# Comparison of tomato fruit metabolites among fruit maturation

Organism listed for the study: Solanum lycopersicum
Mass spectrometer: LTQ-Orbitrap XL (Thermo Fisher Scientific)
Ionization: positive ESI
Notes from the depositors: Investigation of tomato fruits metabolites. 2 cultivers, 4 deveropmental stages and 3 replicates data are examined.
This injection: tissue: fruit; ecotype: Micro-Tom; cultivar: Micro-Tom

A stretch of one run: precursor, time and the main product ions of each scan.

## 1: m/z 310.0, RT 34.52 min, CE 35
m/z,intensité
251.9,59
267.8,282
268.8,65
278.8,122
291.7,999
292.8,911

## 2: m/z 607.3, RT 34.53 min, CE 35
m/z,intensité
606.9,999

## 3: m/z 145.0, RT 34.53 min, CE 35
m/z,intensité
142.0,999

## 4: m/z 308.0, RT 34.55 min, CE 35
m/z,intensité
266.8,124
272.2,144
279.7,203
289.8,999
290.7,424

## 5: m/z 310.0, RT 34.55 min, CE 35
m/z,intensité
256.2,93
278.8,78
282.8,115
289.8,97
291.1,213
291.8,999
292.8,693

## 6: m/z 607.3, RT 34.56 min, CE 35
m/z,intensité
606.8,999

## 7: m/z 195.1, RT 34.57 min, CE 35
m/z,intensité
135.0,999
155.9,580

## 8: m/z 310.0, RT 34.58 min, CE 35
m/z,intensité
260.7,389
267.7,96
268.7,151
273.3,96
292.8,999
294.7,80
303.3,549

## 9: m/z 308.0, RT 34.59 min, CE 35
m/z,intensité
272.3,127
289.8,999
290.9,331

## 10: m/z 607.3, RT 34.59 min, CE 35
m/z,intensité
606.8,999

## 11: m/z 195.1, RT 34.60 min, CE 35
m/z,intensité
176.8,999

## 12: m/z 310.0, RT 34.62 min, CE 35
m/z,intensité
192.0,429
192.9,468
249.9,317
261.7,407
268.0,62
275.7,112
281.7,647
282.7,484
292.8,999
300.4,915

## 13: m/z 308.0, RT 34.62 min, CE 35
m/z,intensité
234.9,53
272.0,51
272.7,138
289.8,600
290.7,999

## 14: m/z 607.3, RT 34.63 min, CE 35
m/z,intensité
606.9,999

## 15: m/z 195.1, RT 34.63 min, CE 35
m/z,intensité
194.6,999

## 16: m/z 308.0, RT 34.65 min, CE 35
m/z,intensité
305.2,999

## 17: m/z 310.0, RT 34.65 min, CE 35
m/z,intensité
208.8,356
263.8,823
289.9,999
307.1,829

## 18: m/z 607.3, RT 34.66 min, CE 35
m/z,intensité
606.9,999

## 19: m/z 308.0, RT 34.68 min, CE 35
m/z,intensité
117.0,105
248.7,102
249.9,76
276.0,122
280.8,45
287.0,273
289.8,836
290.8,999

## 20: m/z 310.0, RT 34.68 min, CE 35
m/z,intensité
165.8,141
233.8,181
243.7,132
250.8,87
273.8,141
274.7,132
281.9,46
285.9,298
289.1,192
289.8,60
291.7,999
294.8,75

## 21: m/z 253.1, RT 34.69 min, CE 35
m/z,intensité
252.7,999

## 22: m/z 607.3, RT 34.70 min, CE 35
m/z,intensité
606.9,999

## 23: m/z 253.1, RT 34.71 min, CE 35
m/z,intensité
234.7,999
235.8,318

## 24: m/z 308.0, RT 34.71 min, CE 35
m/z,intensité
141.9,54
168.9,150
181.8,94
230.1,128
261.7,65
273.0,249
288.8,152
289.7,905
290.7,999

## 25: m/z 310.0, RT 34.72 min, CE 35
m/z,intensité
264.8,102
268.8,191
291.3,348
291.9,999
292.8,217

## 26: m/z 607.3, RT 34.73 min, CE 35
m/z,intensité
606.9,999

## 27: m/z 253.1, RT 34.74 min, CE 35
m/z,intensité
224.8,66
234.8,999

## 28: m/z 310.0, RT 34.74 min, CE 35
m/z,intensité
268.7,999

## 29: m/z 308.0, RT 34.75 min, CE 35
m/z,intensité
234.3,101
244.8,101
265.7,733
266.8,138
279.7,364
290.2,180
290.8,999

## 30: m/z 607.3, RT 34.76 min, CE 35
m/z,intensité
606.9,999

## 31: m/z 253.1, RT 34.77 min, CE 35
m/z,intensité
234.8,999
244.0,372

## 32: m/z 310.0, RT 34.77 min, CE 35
m/z,intensité
252.0,261
266.8,272
274.0,84
283.8,131
288.8,324
289.9,346
292.8,999

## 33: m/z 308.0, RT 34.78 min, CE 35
m/z,intensité
131.9,166
279.7,57
281.7,48
289.7,999

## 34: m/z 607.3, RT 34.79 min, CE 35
m/z,intensité
606.8,999

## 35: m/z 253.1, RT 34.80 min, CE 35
m/z,intensité
235.1,999

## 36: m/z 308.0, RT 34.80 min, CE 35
m/z,intensité
98.9,102
227.0,114
233.8,96
248.0,257
248.7,575
263.0,113
266.3,231
289.8,999

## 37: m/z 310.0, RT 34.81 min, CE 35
m/z,intensité
238.9,129
251.9,107
273.1,42
281.7,115
291.8,999
292.8,420
300.4,49

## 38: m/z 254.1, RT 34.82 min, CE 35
m/z,intensité
235.8,999

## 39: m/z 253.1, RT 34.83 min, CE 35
m/z,intensité
234.8,999
235.8,110

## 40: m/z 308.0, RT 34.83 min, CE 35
m/z,intensité
289.7,999
290.8,210
